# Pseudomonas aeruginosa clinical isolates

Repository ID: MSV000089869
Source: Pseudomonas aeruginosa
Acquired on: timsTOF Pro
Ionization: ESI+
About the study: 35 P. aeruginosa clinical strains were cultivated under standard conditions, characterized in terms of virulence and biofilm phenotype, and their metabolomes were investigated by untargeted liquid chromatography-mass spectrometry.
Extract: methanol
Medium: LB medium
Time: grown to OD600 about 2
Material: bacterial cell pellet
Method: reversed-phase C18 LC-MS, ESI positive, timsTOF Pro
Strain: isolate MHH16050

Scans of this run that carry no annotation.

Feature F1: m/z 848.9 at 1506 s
strong (>30%): 91.5 226.7
medium (5-30%): 123.3 157.0 159.0 173.0 174.0 175.0 194.0 227.7 270.9 292.7 294.8 325.1 363.1 419.9 429.7 431.7 446.2 500.6
weak (<5%): 179.0 846.9

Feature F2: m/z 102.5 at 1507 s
strong (>30%): 59.8 102.5
medium (5-30%): 58.8 72.7 74.7
weak (<5%): 46.9 60.8 60.8 102.5

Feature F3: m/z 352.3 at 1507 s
strong (>30%): 81.6 94.5 193.9
medium (5-30%): 69.7 81.5 81.6 82.6 91.5 108.4 122.3 139.1 150.1 158.9 165.1 166.1 179.0 191.9 194.9 209.9 235.9 264.9 283.0

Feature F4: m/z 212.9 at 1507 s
strong (>30%): 169.0 170.0 212.9
medium (5-30%): 129.2 155.1 197.9 198.9
weak (<5%): 65.7 70.7 71.7 93.5 119.3 128.2 134.2 143.1 144.1 144.2 145.1 145.2 171.0 171.5 212.7

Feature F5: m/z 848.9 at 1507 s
strong (>30%): 91.5 226.7
medium (5-30%): 55.8 156.9 159.0 173.0 174.0 292.7 294.8 363.1 364.1 431.7 846.6
weak (<5%): 59.8 65.7 129.2 176.0 240.9 336.9 500.6 502.2 846.6

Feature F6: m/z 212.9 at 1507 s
strong (>30%): 169.0 212.9
medium (5-30%): 144.1 144.2 170.0 197.9
weak (<5%): 105.4 115.3 117.3 129.2 142.2 143.2 155.1 156.1 158.0 167.0 167.0 170.0 171.0 198.9 212.9

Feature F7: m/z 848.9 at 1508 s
strong (>30%): 91.5 226.7
medium (5-30%): 158.9 173.0 287.0 294.8 363.1 431.7 569.8 846.6 848.9
weak (<5%): 122.3 161.0 162.0 173.0 175.0 207.9 419.9 590.8 632.7 846.7 846.8

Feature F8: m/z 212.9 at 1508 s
strong (>30%): 169.0 170.0 212.9
medium (5-30%): 155.1 197.9 198.9 212.9
weak (<5%): 85.6 105.4 114.3 115.3 118.3 129.2 142.2 143.2 144.1 144.2 144.2 168.0 171.0 207.9

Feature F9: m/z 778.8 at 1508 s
strong (>30%): 91.5 226.7
medium (5-30%): 157.0 158.9 292.7 294.8 363.1 431.7 778.7
weak (<5%): 108.4 129.1 159.1 171.0 175.0 189.9 297.8 315.1 413.8 476.8 776.6 778.6 779.1

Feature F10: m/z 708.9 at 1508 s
strong (>30%): 91.5 226.7
medium (5-30%): 57.8 158.9 227.7 294.8 363.1 706.6 708.6 708.7
weak (<5%): 149.1 157.0 210.9 229.9 269.0 297.8 431.7 465.6 497.9 500.6 706.5 708.5

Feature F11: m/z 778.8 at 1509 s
strong (>30%): 91.5 226.7
medium (5-30%): 159.0 178.9 294.8 363.1 431.7 778.7
weak (<5%): 99.4 109.4 156.9 227.7 292.7 304.0 341.3 364.1 376.5 601.8 776.5 776.6 776.7 776.9

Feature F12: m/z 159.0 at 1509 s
strong (>30%): 91.5
medium (5-30%): 65.7 95.5 159.1
weak (<5%): 71.7 113.4 117.3 130.2 131.2 132.2 144.2 159.1

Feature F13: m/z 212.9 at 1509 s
strong (>30%): 169.0 170.0 212.9
medium (5-30%): 155.1 197.9
weak (<5%): 81.6 102.4 118.3 141.1 143.2 144.1 144.2 145.2 151.1 156.0 156.1 157.1 168.0 171.0 194.9 198.9 212.9

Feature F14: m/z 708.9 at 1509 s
strong (>30%): 91.5 226.7
medium (5-30%): 158.9 227.7 363.1 706.6
weak (<5%): 101.5 101.5 133.2 134.2 157.0 174.0 177.0 180.0 181.0 228.7 312.8 351.3 353.3 431.7 708.6 708.7

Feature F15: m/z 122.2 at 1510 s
strong (>30%): 63.7 77.6 105.4 106.4
medium (5-30%): 53.8 65.6 65.7 66.7 79.6 80.6 80.6 81.6 91.5 120.3 122.3

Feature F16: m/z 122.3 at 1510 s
strong (>30%): 122.3
medium (5-30%): 63.7 79.6 81.6 106.4
weak (<5%): 65.6 67.7 77.6 80.6 81.5 105.4 107.4 120.3 122.3 122.3

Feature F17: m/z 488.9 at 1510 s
strong (>30%): 488.9
medium (5-30%): 81.6 94.5 165.1 181.0 190.9 193.9 194.9 196.9 209.9 216.7 282.9
weak (<5%): 81.5 91.5 145.2 147.1 148.2 156.1 235.9 247.9 350.3 448.3

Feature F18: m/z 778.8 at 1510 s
strong (>30%): 91.5 226.7
medium (5-30%): 158.9 227.7 242.7 294.7 363.1 431.7 778.6 778.7
weak (<5%): 81.6 85.6 120.2 148.2 169.0 174.9 207.9 401.3 515.3 710.5 776.6 778.6

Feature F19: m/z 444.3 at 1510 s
strong (>30%): 444.3
medium (5-30%): 59.8 81.5 81.6 106.4 136.7 170.9 176.0 176.0 444.2
weak (<5%): 101.5 170.9 172.0 174.0 226.7 229.9 232.9 239.7 260.6 337.2

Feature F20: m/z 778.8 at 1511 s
strong (>30%): 91.5 226.7
medium (5-30%): 158.9 161.0 165.9 171.0 178.9 260.9 292.7 294.8 363.1 431.7 554.0 778.6
weak (<5%): 133.1 142.2 164.9 165.1 174.0 207.9 211.9 284.0

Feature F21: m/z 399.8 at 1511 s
strong (>30%): 399.8
medium (5-30%): 55.8 81.6 91.5 92.5 94.5 150.1 186.9 197.9 252.9 399.9
weak (<5%): 87.6 182.0 192.9 209.9 242.9 264.9 326.1 331.1 333.2 355.3 359.4

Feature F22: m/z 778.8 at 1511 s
strong (>30%): 91.5 226.7 363.1
medium (5-30%): 156.9 158.9 227.7 294.8 431.7 432.7 776.6
weak (<5%): 162.0 165.1 184.8 194.8 200.8 570.8 642.4 776.4 778.5 778.6 778.7 778.7

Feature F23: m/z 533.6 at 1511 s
strong (>30%): 533.6
medium (5-30%): 81.6 91.5 159.0 202.9 222.9 261.9 262.9 533.7
weak (<5%): 98.5 101.5 164.1 185.0 198.9 216.4 226.7 231.8 240.8 258.9 261.9 274.9 531.7

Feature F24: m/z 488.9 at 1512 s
strong (>30%): 488.9
medium (5-30%): 81.6 134.2 136.2 162.1 165.1 193.9
weak (<5%): 57.8 81.5 94.5 118.3 121.3 133.1 172.0 174.9 194.9 216.7 217.9 318.1 328.2 488.7 488.9

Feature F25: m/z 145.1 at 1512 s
strong (>30%): 63.7 132.1
medium (5-30%): 104.3 122.2

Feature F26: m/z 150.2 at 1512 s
strong (>30%): 150.2
medium (5-30%): 65.6 77.6 81.6 91.5 92.5 93.5 94.5 105.4 119.3 120.3 127.1 134.2 135.2 137.0 150.1
weak (<5%): 106.4 122.3 123.0

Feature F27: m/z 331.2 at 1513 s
strong (>30%): 331.2
medium (5-30%): 91.5 91.5 104.4 105.4 156.1 159.1 171.0 183.0 211.9 213.9 215.8 230.9 258.9 284.9 285.9 296.1 299.0 300.0 315.0 331.1 331.1

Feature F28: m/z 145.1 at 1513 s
strong (>30%): 63.7 132.1
medium (5-30%): 104.3 122.2

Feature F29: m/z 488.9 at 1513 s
strong (>30%): 488.9
medium (5-30%): 57.8 81.5 81.6 91.5 101.5 111.4 129.1 134.2 165.1 170.0 171.0 193.9 208.9 209.9 216.7 226.7 313.0 486.9
weak (<5%): 176.0 217.9 300.0

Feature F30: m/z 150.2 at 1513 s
strong (>30%): 150.2
medium (5-30%): 77.6 79.6 93.5 120.3 122.3 134.2 135.2
weak (<5%): 82.6 107.4 137.7

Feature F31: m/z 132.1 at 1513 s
strong (>30%): 63.7 65.6
medium (5-30%): 59.8
weak (<5%): 52.8 56.8 60.8 65.7 72.7

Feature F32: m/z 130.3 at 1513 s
strong (>30%): 59.8 88.6 130.3
medium (5-30%): 58.8 60.8 74.7 83.6 88.5 89.6 90.5 104.4
weak (<5%): 57.8

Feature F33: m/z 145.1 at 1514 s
strong (>30%): 63.7 132.1
medium (5-30%): 104.3 122.2

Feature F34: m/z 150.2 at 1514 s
strong (>30%): 134.2 150.2
medium (5-30%): 65.6 77.6 79.6 80.6 91.5 92.5 106.4 109.2 121.2 121.3 122.3 135.2 137.0
weak (<5%): 106.9 106.9 116.3 133.7 134.1 136.1 150.1

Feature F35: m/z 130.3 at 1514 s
strong (>30%): 46.9 88.6 130.3
medium (5-30%): 46.9 59.8 60.8 63.7 83.6 84.6 130.2

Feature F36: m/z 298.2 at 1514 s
strong (>30%): 298.2
medium (5-30%): 65.7 71.7 72.7 74.7 91.5 99.5 111.4 123.3 160.9 161.1 162.0 162.2 165.0 181.8 182.9 197.9 230.8 298.1
weak (<5%): 159.1 233.0 263.9

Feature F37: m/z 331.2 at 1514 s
strong (>30%): 331.2
medium (5-30%): 100.5 118.3 126.2 134.2 158.1 172.0 188.9 258.0
weak (<5%): 99.4 146.2 147.1 167.0 171.0 193.9 194.9 233.9 244.9 285.9 299.0 300.0 312.1

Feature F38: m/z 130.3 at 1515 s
strong (>30%): 88.6 130.3
medium (5-30%): 59.8 59.9 60.8 60.8 83.6 84.6 89.6 90.5 104.4
weak (<5%): 60.1 72.3

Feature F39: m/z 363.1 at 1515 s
strong (>30%): 91.5 159.0
medium (5-30%): 226.7
weak (<5%): 92.5 156.1

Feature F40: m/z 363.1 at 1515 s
strong (>30%): 91.5 158.9
medium (5-30%): 226.7

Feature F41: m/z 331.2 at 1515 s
strong (>30%): 331.2
medium (5-30%): 109.4 121.3 123.3 139.2 144.2 156.1 158.1 159.1 167.0 171.0 193.9 215.9 242.8 257.9 262.8 275.9 288.9 299.0 300.0 315.1 331.1

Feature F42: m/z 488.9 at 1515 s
strong (>30%): 488.9
medium (5-30%): 81.5 81.6 91.5 165.1 193.9 194.9 216.8 226.7 488.9 489.0
weak (<5%): 59.8 134.2 136.2 150.1 214.8 216.7 306.0 363.4 377.5 384.6 417.7

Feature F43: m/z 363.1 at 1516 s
strong (>30%): 91.5 158.9
medium (5-30%): 226.7
weak (<5%): 92.5

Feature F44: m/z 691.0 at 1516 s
strong (>30%): 691.0
medium (5-30%): 73.7 81.6 91.5 200.0 213.9 226.7 237.9 258.0 298.1 317.1 352.3 413.9 421.0 428.1 447.4 452.0 486.9 689.1 690.7 691.0 691.2

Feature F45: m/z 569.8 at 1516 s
strong (>30%): 91.5 158.9 226.7
weak (<5%): 227.7 329.7 569.4

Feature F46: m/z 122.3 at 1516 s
strong (>30%): 122.3
medium (5-30%): 63.7 77.6 105.4
weak (<5%): 51.8 52.8 53.8 65.6 79.6 93.5 105.8 106.4 106.4 122.2

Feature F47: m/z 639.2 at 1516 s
strong (>30%): 226.7
medium (5-30%): 91.5 159.0 636.9 638.9
weak (<5%): 136.2 159.1 160.1 162.0 227.7 294.8 345.3 363.1 508.3 638.8

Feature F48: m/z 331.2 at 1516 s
strong (>30%): 331.2
medium (5-30%): 91.5 99.4 101.5 129.1 132.2 158.1 159.1 163.1 171.0 173.0 176.0 193.9 221.9 237.9 240.9 257.9 262.8 272.9 274.9 301.0 331.1

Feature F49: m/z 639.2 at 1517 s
strong (>30%): 91.5 226.7
medium (5-30%): 158.9 638.9
weak (<5%): 81.5 93.4 97.5 101.5 165.0 184.0 185.0 227.7 227.9 229.9 294.8 306.1 592.9

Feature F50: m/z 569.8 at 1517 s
strong (>30%): 91.5 159.0 226.7
medium (5-30%): 294.8 569.4
weak (<5%): 55.8 57.8 103.4 133.2 135.2 174.0 273.9 283.9 314.1 440.3

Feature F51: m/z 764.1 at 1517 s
strong (>30%): 98.5 762.5 764.1
medium (5-30%): 57.8 69.7 81.6 84.6 97.5 112.4 118.3 124.3 130.2 135.2 158.9 175.0 226.7 282.0 290.0 553.0 762.0 762.2 764.0

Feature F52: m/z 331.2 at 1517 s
strong (>30%): 331.2
medium (5-30%): 88.5 91.5 96.5 99.4 116.4 132.2 144.2 146.1 148.1 157.1 158.1 159.1 170.0 171.0 176.9 193.9 222.9 229.8 257.9 299.0 331.1

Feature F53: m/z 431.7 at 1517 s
strong (>30%): 91.5 158.9 226.7
medium (5-30%): 101.5 430.1
weak (<5%): 59.8 227.7

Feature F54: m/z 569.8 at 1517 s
strong (>30%): 91.5 226.7
medium (5-30%): 158.9 569.4
weak (<5%): 60.8 67.7 162.0 294.8

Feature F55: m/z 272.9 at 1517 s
strong (>30%): 272.9
medium (5-30%): 68.7 156.2 159.1 172.0 175.0 214.9
weak (<5%): 172.9 228.8 273.0

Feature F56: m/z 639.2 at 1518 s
strong (>30%): 91.5 226.7
medium (5-30%): 158.9 227.7 294.8 636.9 638.9
weak (<5%): 63.7 121.3 132.2 149.2 158.1 170.0 198.9 227.9 283.0 284.0 292.7 305.0 438.3 513.2 638.8

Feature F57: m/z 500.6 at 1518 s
strong (>30%): 91.5 158.9 226.7
medium (5-30%): 159.9
weak (<5%): 121.3 157.0 160.1 174.0 223.9 225.9 226.8 227.7 228.7 235.9 271.9 300.6 312.1 371.6 499.0 499.1

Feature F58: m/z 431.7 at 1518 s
strong (>30%): 91.5 158.9 226.7
medium (5-30%): 101.5 430.1
weak (<5%): 59.8 159.9 227.7

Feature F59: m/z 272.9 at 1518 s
strong (>30%): 272.9
medium (5-30%): 59.8 103.4 172.0 259.4 273.0
weak (<5%): 101.5 111.4 148.1 167.0 176.9 177.9 184.0 272.6 272.8 272.9 273.0

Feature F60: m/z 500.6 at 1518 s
strong (>30%): 91.5 159.0 226.7
weak (<5%): 124.3 175.0 227.7 239.4
